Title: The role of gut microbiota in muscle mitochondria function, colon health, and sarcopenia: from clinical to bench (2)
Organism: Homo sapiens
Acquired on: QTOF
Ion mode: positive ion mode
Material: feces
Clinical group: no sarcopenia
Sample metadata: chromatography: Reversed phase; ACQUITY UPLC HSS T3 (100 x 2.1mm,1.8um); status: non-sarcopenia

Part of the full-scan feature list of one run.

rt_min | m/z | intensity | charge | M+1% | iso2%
2.31 | 259.176 | 4.0e2 | - | - | -
2.31 | 253.128 | 9.4e2 | - | - | -
2.31 | 105.070 | 7.1e2 | - | - | -
2.31 | 194.118 | 4.8e2 | - | - | -
2.32 | 170.081 | 7.7e2 | - | - | -
2.32 | 216.102 | 4.8e2 | - | - | -
2.32 | 295.035 | 4.6e2 | - | - | -
2.32 | 312.129 | 4.4e2 | - | - | -
2.32 | 270.155 | 3.8e2 | - | - | -
2.32 | 122.095 | 3.5e2 | - | - | -
2.32 | 289.175 | 3.4e2 | - | - | -
2.33 | 192.067 | 1.0e3 | - | - | -
2.33 | 380.155 | 7.0e2 | - | - | -
2.33 | 127.039 | 6.7e2 | - | - | -
2.33 | 137.060 | 4.7e2 | - | - | -
2.33 | 81.034 | 4.5e2 | - | - | -
2.33 | 269.100 | 4.0e2 | - | - | -
2.33 | 223.095 | 3.9e2 | - | - | -
2.33 | 183.102 | 3.4e2 | - | - | -
2.33 | 374.123 | 3.4e2 | - | - | -
2.33 | 455.213 | 3.4e2 | - | - | -
2.33 | 251.137 | 2.7e2 | - | - | -
2.34 | 306.118 | 1.0e3 | - | - | -
2.34 | 311.073 | 8.2e2 | - | - | -
2.34 | 257.150 | 6.0e2 | - | - | -
2.34 | 214.051 | 4.1e2 | - | - | -
2.34 | 327.047 | 4.0e2 | - | - | -
2.34 | 172.097 | 3.0e2 | - | - | -
2.35 | 203.139 | 9.2e2 | - | - | -
2.35 | 132.102 | 6.7e2 | - | - | -
2.35 | 367.100 | 6.0e2 | - | - | -
2.35 | 314.091 | 5.3e2 | - | - | -
2.35 | 199.096 | 5.2e2 | - | - | -
2.35 | 155.070 | 4.2e2 | - | - | -
2.35 | 271.081 | 3.6e2 | - | - | -
2.36 | 174.058 | 9.6e2 | - | - | -
2.36 | 172.134 | 7.0e2 | - | - | -
2.36 | 109.028 | 6.5e2 | - | - | -
2.36 | 238.155 | 6.3e2 | - | - | -
2.36 | 209.079 | 5.0e2 | - | - | -
2.36 | 207.065 | 4.7e2 | - | - | -
2.36 | 123.045 | 4.4e2 | - | - | -
2.36 | 126.022 | 3.6e2 | - | - | -
2.36 | 289.124 | 3.5e2 | - | - | -
2.36 | 187.180 | 3.5e2 | - | - | -
2.36 | 295.165 | 1.0e3 | - | - | -
2.36 | 151.091 | 3.7e2 | - | - | -
2.36 | 337.176 | 3.7e2 | - | - | -
2.36 | 232.112 | 3.0e2 | - | - | -
2.37 | 191.089 | 1.4e3 | - | - | -
2.37 | 150.085 | 5.6e2 | - | - | -
2.38 | 146.060 | 7.3e2 | - | - | -
2.38 | 300.159 | 6.2e2 | - | - | -
2.38 | 295.128 | 5.1e2 | - | - | -
2.38 | 130.065 | 4.6e2 | - | - | -
2.38 | 455.115 | 4.2e2 | - | - | -
2.38 | 264.134 | 3.5e2 | - | - | -
2.38 | 199.144 | 3.4e2 | - | - | -
2.38 | 195.064 | 3.3e2 | - | - | -
2.39 | 425.191 | 1.1e3 | 1 | 26 | -
2.39 | 267.131 | 9.9e2 | - | - | -
2.39 | 89.060 | 7.5e2 | - | - | -
2.39 | 227.138 | 3.6e2 | - | - | -
2.39 | 144.080 | 3.5e2 | - | - | -
2.39 | 227.089 | 3.3e2 | - | - | -
2.39 | 291.133 | 2.5e2 | - | - | -
2.40 | 72.081 | 1.3e3 | - | - | -
2.40 | 133.086 | 6.7e2 | - | - | -
2.41 | 208.156 | 5.5e2 | - | - | -
2.41 | 279.135 | 3.6e2 | - | - | -
2.41 | 110.060 | 9.2e2 | - | - | -
2.42 | 233.149 | 5.0e2 | - | - | -
2.42 | 193.084 | 4.6e2 | - | - | -
2.43 | 119.073 | 5.9e2 | - | - | -
2.43 | 166.087 | 4.0e2 | - | - | -
2.43 | 141.090 | 3.9e2 | - | - | -
2.43 | 420.251 | 3.8e2 | - | - | -
2.43 | 272.937 | 3.5e2 | - | - | -
2.43 | 141.007 | 3.4e2 | - | - | -
2.44 | 299.111 | 7.3e2 | - | - | -
2.44 | 167.070 | 6.3e2 | - | - | -
2.44 | 296.203 | 6.3e2 | - | - | -
2.44 | 252.160 | 6.1e2 | - | - | -
2.44 | 118.066 | 5.4e2 | - | - | -
2.44 | 91.055 | 5.2e2 | - | - | -
2.45 | 185.081 | 6.7e2 | - | - | -
2.45 | 117.105 | 5.9e2 | - | - | -
2.46 | 104.071 | 9.4e2 | - | - | -
2.46 | 216.123 | 8.5e2 | - | - | -
2.46 | 87.044 | 8.4e2 | - | - | -
2.46 | 198.113 | 6.5e2 | - | - | -
2.46 | 251.090 | 5.9e2 | - | - | -
2.46 | 213.044 | 5.3e2 | - | - | -
2.46 | 347.125 | 5.0e2 | - | - | -
2.46 | 289.213 | 4.7e2 | - | - | -
2.46 | 136.930 | 3.4e2 | - | - | -
2.46 | 288.107 | 4.0e2 | - | - | -
2.47 | 253.070 | 5.1e2 | - | - | -
2.47 | 243.086 | 4.6e2 | - | - | -
2.48 | 124.051 | 7.2e2 | - | - | -
2.48 | 367.111 | 6.9e2 | - | - | -
2.48 | 268.165 | 6.4e2 | - | - | -
2.48 | 327.120 | 4.5e2 | - | - | -
2.48 | 307.166 | 2.6e2 | - | - | -
2.49 | 272.128 | 1.1e3 | - | - | -
2.49 | 144.048 | 9.6e2 | - | - | -
2.49 | 249.124 | 3.0e2 | - | - | -
2.50 | 295.165 | 7.9e2 | - | - | -
2.50 | 231.207 | 1.3e3 | - | - | -
2.50 | 380.154 | 9.5e2 | - | - | -
2.50 | 296.161 | 5.4e2 | - | - | -
2.51 | 241.106 | 4.3e2 | - | - | -
2.51 | 231.120 | 2.8e2 | - | - | -
2.52 | 127.076 | 1.1e3 | - | - | -
2.52 | 325.126 | 7.1e2 | - | - | -
2.52 | 130.159 | 3.5e2 | - | - | -
2.52 | 311.160 | 3.3e2 | - | - | -
2.52 | 136.924 | 3.1e2 | - | - | -
2.52 | 237.110 | 2.7e2 | - | - | -
2.53 | 185.012 | 1.1e3 | - | - | -
2.53 | 178.134 | 6.2e2 | - | - | -
2.53 | 243.055 | 5.0e2 | - | - | -
2.53 | 303.170 | 4.5e2 | - | - | -
2.54 | 183.101 | 6.6e2 | - | - | -
2.54 | 197.080 | 4.5e2 | - | - | -
2.54 | 56.966 | 4.0e2 | - | - | -
2.55 | 263.140 | 5.0e2 | - | - | -
2.55 | 71.953 | 3.4e2 | - | - | -
2.55 | 153.980 | 2.9e2 | - | - | -
2.55 | 107.049 | 3.2e2 | - | - | -
2.56 | 120.081 | 1.0e3 | - | - | -
2.56 | 144.045 | 5.0e2 | - | - | -
2.56 | 81.034 | 4.5e2 | - | - | -
2.56 | 252.160 | 4.3e2 | - | - | -
2.56 | 181.086 | 4.2e2 | - | - | -
2.56 | 118.086 | 3.5e2 | - | - | -
2.56 | 177.948 | 3.3e2 | - | - | -
2.56 | 309.143 | 2.3e2 | - | - | -
2.57 | 190.050 | 1.2e3 | - | - | -
2.57 | 153.091 | 9.0e2 | - | - | -
2.57 | 314.207 | 6.5e2 | - | - | -
2.57 | 346.233 | 5.2e2 | - | - | -
2.57 | 209.127 | 5.1e2 | - | - | -
2.57 | 267.133 | 3.9e2 | - | - | -
2.57 | 295.117 | 3.9e2 | - | - | -
2.57 | 455.211 | 3.5e2 | - | - | -
2.57 | 279.142 | 3.3e2 | - | - | -
2.57 | 79.055 | 3.3e2 | - | - | -
2.57 | 85.029 | 2.7e2 | - | - | -
2.58 | 253.105 | 7.9e2 | - | - | -
2.58 | 151.075 | 7.5e2 | - | - | -
2.58 | 149.060 | 6.9e2 | - | - | -
2.58 | 386.228 | 5.4e2 | - | - | -
2.58 | 229.154 | 4.5e2 | - | - | -
2.58 | 247.028 | 4.1e2 | - | - | -
2.58 | 278.138 | 3.9e2 | - | - | -
2.58 | 300.191 | 3.9e2 | - | - | -
2.58 | 225.113 | 3.9e2 | - | - | -
2.58 | 334.176 | 3.3e2 | - | - | -
2.59 | 228.123 | 8.2e2 | - | - | -
2.59 | 169.085 | 7.9e2 | - | - | -
2.59 | 217.155 | 6.9e2 | - | - | -
2.59 | 123.044 | 6.3e2 | - | - | -
2.59 | 239.089 | 4.9e2 | - | - | -
2.59 | 191.070 | 4.7e2 | - | - | -
2.59 | 130.086 | 4.1e2 | - | - | -
2.59 | 333.114 | 4.1e2 | - | - | -
2.59 | 395.181 | 2.9e2 | - | - | -
2.59 | 85.065 | 2.8e2 | - | - | -
2.60 | 116.070 | 5.2e2 | - | - | -
2.60 | 255.123 | 4.3e2 | - | - | -
2.60 | 225.074 | 4.1e2 | - | - | -
2.60 | 248.092 | 3.1e2 | - | - | -
2.60 | 137.060 | 3.1e2 | - | - | -
2.60 | 316.223 | 1.2e3 | - | - | -
2.60 | 114.092 | 1.2e3 | - | - | -
2.60 | 251.101 | 1.1e3 | - | - | -
2.60 | 273.085 | 8.8e2 | - | - | -
2.60 | 285.143 | 5.1e2 | - | - | -
2.60 | 192.066 | 4.7e2 | - | - | -
2.61 | 314.181 | 1.2e3 | - | - | -
2.61 | 165.054 | 6.7e2 | - | - | -
2.61 | 267.168 | 5.4e2 | - | - | -
2.61 | 197.118 | 4.7e2 | - | - | -
2.62 | 297.154 | 6.3e2 | - | - | -
2.62 | 335.112 | 2.6e2 | - | - | -
2.63 | 208.097 | 8.4e2 | - | - | -
2.63 | 330.239 | 6.7e2 | - | - | -
2.63 | 97.029 | 4.2e2 | - | - | -
2.64 | 386.122 | 3.7e2 | - | - | -
2.65 | 172.097 | 6.2e2 | - | - | -
2.65 | 210.113 | 6.0e2 | - | - | -
2.65 | 445.146 | 3.5e2 | - | - | -
2.65 | 404.133 | 3.1e2 | - | - | -
2.65 | 214.108 | 7.3e2 | - | - | -
2.65 | 182.081 | 6.0e2 | - | - | -
2.65 | 155.070 | 2.7e2 | - | - | -
2.65 | 336.191 | 2.5e2 | - | - | -
2.66 | 253.096 | 1.1e3 | - | - | -
2.66 | 228.069 | 4.5e2 | - | - | -
2.67 | 246.079 | 1.0e3 | - | - | -
2.67 | 307.201 | 5.0e2 | - | - | -
2.67 | 89.060 | 3.4e2 | - | - | -
2.68 | 252.160 | 1.1e3 | - | - | -
2.68 | 130.065 | 6.9e2 | - | - | -
2.68 | 191.118 | 5.1e2 | - | - | -
2.68 | 97.065 | 3.1e2 | - | - | -
2.68 | 307.120 | 2.9e2 | - | - | -
2.69 | 170.056 | 1.0e3 | - | - | -
2.69 | 215.212 | 9.8e2 | - | - | -
2.69 | 373.281 | 5.6e2 | - | - | -
2.69 | 281.086 | 5.5e2 | - | - | -
2.70 | 295.165 | 9.3e2 | - | - | -
2.70 | 460.275 | 8.7e2 | - | - | -
2.70 | 259.104 | 4.7e2 | - | - | -
2.70 | 351.154 | 4.4e2 | - | - | -
2.70 | 313.185 | 3.2e2 | - | - | -
2.70 | 482.257 | 3.8e2 | - | - | -
2.70 | 163.123 | 3.5e2 | - | - | -
2.71 | 197.128 | 1.3e3 | - | - | -
2.71 | 328.223 | 4.3e2 | - | - | -
2.71 | 329.150 | 3.2e2 | - | - | -
2.72 | 128.107 | 1.2e3 | - | - | -
2.72 | 359.228 | 9.4e2 | - | - | -
2.72 | 239.116 | 7.7e2 | - | - | -
2.72 | 142.123 | 6.7e2 | - | - | -
2.72 | 136.930 | 2.6e2 | - | - | -
2.73 | 141.005 | 2.7e2 | - | - | -
2.75 | 260.103 | 1.2e3 | - | - | -
2.75 | 300.095 | 1.1e3 | - | - | -
2.75 | 215.083 | 6.8e2 | - | - | -
2.75 | 265.155 | 1.1e3 | - | - | -
2.75 | 278.113 | 5.1e2 | - | - | -
2.75 | 401.287 | 3.4e2 | - | - | -
2.75 | 235.095 | 3.0e2 | - | - | -
2.76 | 152.034 | 8.0e2 | - | - | -
2.76 | 180.101 | 5.5e2 | - | - | -
2.76 | 188.070 | 4.7e2 | - | - | -
2.76 | 155.107 | 3.4e2 | - | - | -
2.76 | 197.079 | 2.5e2 | - | - | -
2.77 | 210.112 | 1.1e3 | - | - | -
2.77 | 120.081 | 8.3e2 | - | - | -
2.77 | 267.168 | 8.2e2 | - | - | -
2.77 | 141.091 | 5.1e2 | - | - | -
2.77 | 94.041 | 3.6e2 | - | - | -
2.78 | 251.089 | 5.5e2 | - | - | -
2.79 | 259.165 | 6.9e2 | - | - | -
2.79 | 216.123 | 5.0e2 | - | - | -
2.79 | 174.149 | 4.9e2 | - | - | -
2.80 | 281.147 | 6.6e2 | - | - | -
2.80 | 156.102 | 9.2e2 | - | - | -
2.80 | 350.160 | 6.8e2 | - | - | -
2.80 | 197.118 | 5.8e2 | - | - | -
2.80 | 97.065 | 4.4e2 | - | - | -
2.80 | 218.081 | 4.3e2 | - | - | -
2.81 | 345.213 | 9.3e2 | - | - | -
2.81 | 332.217 | 5.8e2 | - | - | -
2.81 | 325.125 | 3.3e2 | - | - | -
2.82 | 229.065 | 1.3e3 | - | - | -
2.82 | 196.061 | 1.2e3 | - | - | -
2.82 | 397.244 | 7.4e2 | - | - | -
2.82 | 183.060 | 7.4e2 | - | - | -
2.82 | 318.202 | 7.3e2 | - | - | -
2.82 | 125.071 | 5.3e2 | - | - | -
2.82 | 272.937 | 3.2e2 | - | - | -
2.83 | 310.147 | 8.1e2 | - | - | -
2.83 | 256.190 | 7.6e2 | - | - | -
2.83 | 310.213 | 3.8e2 | - | - | -
2.83 | 136.062 | 3.7e2 | - | - | -
2.84 | 211.096 | 9.1e2 | - | - | -
2.84 | 365.243 | 5.4e2 | - | - | -
2.84 | 295.164 | 3.7e2 | - | - | -
2.84 | 176.989 | 2.6e2 | - | - | -
2.85 | 146.060 | 1.0e3 | - | - | -
2.85 | 195.101 | 7.6e2 | - | - | -
2.85 | 238.071 | 6.6e2 | - | - | -
2.85 | 247.108 | 5.8e2 | - | - | -
2.85 | 295.116 | 4.7e2 | - | - | -
2.85 | 181.086 | 4.1e2 | - | - | -
2.85 | 241.105 | 3.6e2 | - | - | -
2.85 | 71.953 | 3.5e2 | - | - | -
2.85 | 227.083 | 3.3e2 | - | - | -
2.85 | 302.207 | 1.1e3 | - | - | -
2.85 | 221.068 | 8.3e2 | - | - | -
2.85 | 237.111 | 5.1e2 | - | - | -
2.85 | 239.137 | 4.9e2 | - | - | -
2.85 | 241.154 | 4.0e2 | - | - | -
2.85 | 153.054 | 2.5e2 | - | - | -
2.85 | 351.228 | 2.5e2 | - | - | -
2.86 | 358.207 | 1.2e3 | - | - | -
2.86 | 363.162 | 1.0e3 | - | - | -
2.86 | 324.189 | 4.7e2 | - | - | -
2.87 | 360.212 | 8.4e2 | - | - | -
2.87 | 288.191 | 8.0e2 | - | - | -
2.87 | 221.165 | 4.7e2 | - | - | -
2.88 | 244.118 | 7.1e2 | - | - | -
2.88 | 276.181 | 6.5e2 | - | - | -
2.88 | 409.160 | 5.3e2 | - | - | -
2.88 | 240.121 | 3.4e2 | - | - | -
2.89 | 281.099 | 1.1e3 | - | - | -
2.89 | 275.197 | 4.4e2 | - | - | -
2.89 | 167.070 | 3.4e2 | - | - | -
2.89 | 126.022 | 2.7e2 | - | - | -
2.89 | 153.980 | 2.4e2 | - | - | -
2.90 | 207.149 | 4.4e2 | - | - | -
2.90 | 210.077 | 4.3e2 | - | - | -
2.90 | 185.117 | 4.2e2 | - | - | -
2.90 | 291.174 | 6.4e2 | - | - | -
2.90 | 137.060 | 4.9e2 | - | - | -
2.90 | 127.075 | 4.6e2 | - | - | -
2.90 | 155.070 | 3.2e2 | - | - | -
2.91 | 159.993 | 3.6e2 | - | - | -
2.91 | 171.966 | 2.7e2 | - | - | -
2.92 | 336.228 | 1.2e3 | 1 | 22 | -
2.92 | 303.134 | 7.2e2 | - | - | -
2.92 | 98.962 | 5.2e2 | - | - | -
2.92 | 144.102 | 4.6e2 | - | - | -
2.92 | 177.948 | 4.0e2 | - | - | -
2.92 | 71.049 | 2.9e2 | - | - | -
2.92 | 107.086 | 2.6e2 | - | - | -
2.93 | 201.070 | 1.1e3 | - | - | -
2.93 | 343.258 | 4.1e2 | - | - | -
2.94 | 331.165 | 4.6e2 | - | - | -
2.94 | 313.212 | 2.9e2 | - | - | -
2.95 | 253.105 | 9.1e2 | - | - | -
2.95 | 420.166 | 2.8e2 | - | - | -
2.95 | 231.170 | 1.1e3 | - | - | -
2.95 | 227.034 | 9.2e2 | - | - | -
2.95 | 206.079 | 6.4e2 | - | - | -
2.95 | 134.060 | 6.3e2 | - | - | -
2.95 | 148.040 | 5.9e2 | - | - | -
2.95 | 100.505 | 5.1e2 | - | - | -
2.95 | 215.083 | 3.9e2 | - | - | -
2.95 | 274.176 | 3.5e2 | - | - | -
2.95 | 269.099 | 2.7e2 | - | - | -
2.95 | 321.217 | 2.6e2 | - | - | -
2.96 | 114.502 | 1.3e3 | - | - | -
2.96 | 114.092 | 1.2e3 | - | - | -
2.96 | 320.993 | 8.2e2 | - | - | -
2.96 | 144.045 | 8.1e2 | - | - | -
2.96 | 123.508 | 6.7e2 | - | - | -
2.96 | 453.059 | 6.5e2 | - | - | -
2.96 | 107.049 | 5.7e2 | - | - | -
2.96 | 287.034 | 5.6e2 | - | - | -
2.96 | 184.097 | 5.4e2 | - | - | -
2.96 | 166.087 | 5.3e2 | - | - | -
2.96 | 269.184 | 4.9e2 | - | - | -
2.96 | 255.122 | 4.5e2 | - | - | -
2.96 | 144.021 | 4.5e2 | - | - | -
2.96 | 70.066 | 3.0e2 | - | - | -
2.97 | 297.132 | 3.2e2 | - | - | -
2.98 | 225.074 | 8.3e2 | - | - | -
2.98 | 207.101 | 5.9e2 | - | - | -
2.98 | 139.075 | 4.8e2 | - | - | -
2.98 | 180.101 | 4.7e2 | - | - | -
2.98 | 167.070 | 4.1e2 | - | - | -
2.98 | 77.039 | 3.2e2 | - | - | -
2.98 | 145.007 | 3.2e2 | - | - | -
2.98 | 243.121 | 3.1e2 | - | - | -
2.98 | 111.080 | 3.1e2 | - | - | -
2.98 | 228.119 | 2.9e2 | - | - | -
2.99 | 304.166 | 4.0e2 | - | - | -
2.99 | 193.170 | 3.8e2 | - | - | -
3.00 | 148.076 | 4.9e2 | - | - | -
3.00 | 174.112 | 8.1e2 | - | - | -
3.00 | 273.180 | 7.3e2 | - | - | -
3.00 | 342.238 | 5.4e2 | - | - | -
3.00 | 238.108 | 4.2e2 | - | - | -
3.00 | 335.196 | 3.8e2 | - | - | -
3.00 | 83.050 | 2.9e2 | - | - | -
3.00 | 172.989 | 2.5e2 | - | - | -
3.01 | 248.150 | 7.8e2 | - | - | -
3.01 | 553.151 | 5.4e2 | - | - | -
3.01 | 270.132 | 4.4e2 | - | - | -
3.02 | 309.132 | 4.4e2 | - | - | -
3.02 | 235.096 | 4.3e2 | - | - | -
3.02 | 324.182 | 3.6e2 | - | - | -
3.02 | 125.025 | 3.5e2 | - | - | -
3.02 | 316.187 | 3.4e2 | - | - | -
3.03 | 137.061 | 2.5e2 | - | - | -
3.04 | 264.070 | 5.1e2 | - | - | -
3.04 | 223.044 | 1.3e3 | - | - | -
3.04 | 299.197 | 1.0e3 | - | - | -
3.04 | 95.086 | 9.1e2 | - | - | -
3.04 | 217.155 | 8.1e2 | - | - | -
3.04 | 213.112 | 7.2e2 | - | - | -
3.04 | 207.078 | 6.7e2 | - | - | -
3.04 | 146.117 | 6.0e2 | - | - | -
3.04 | 113.986 | 5.3e2 | - | - | -
3.04 | 283.064 | 4.4e2 | - | - | -
3.04 | 239.128 | 3.4e2 | - | - | -
3.05 | 321.217 | 6.1e2 | - | - | -
3.05 | 275.100 | 4.6e2 | - | - | -
3.05 | 269.099 | 3.4e2 | - | - | -
3.06 | 407.188 | 6.4e2 | - | - | -
3.06 | 402.233 | 6.2e2 | - | - | -
3.07 | 267.121 | 9.4e2 | - | - | -
3.07 | 457.196 | 7.7e2 | - | - | -
3.07 | 247.164 | 5.3e2 | - | - | -
3.08 | 409.183 | 1.2e3 | - | - | -
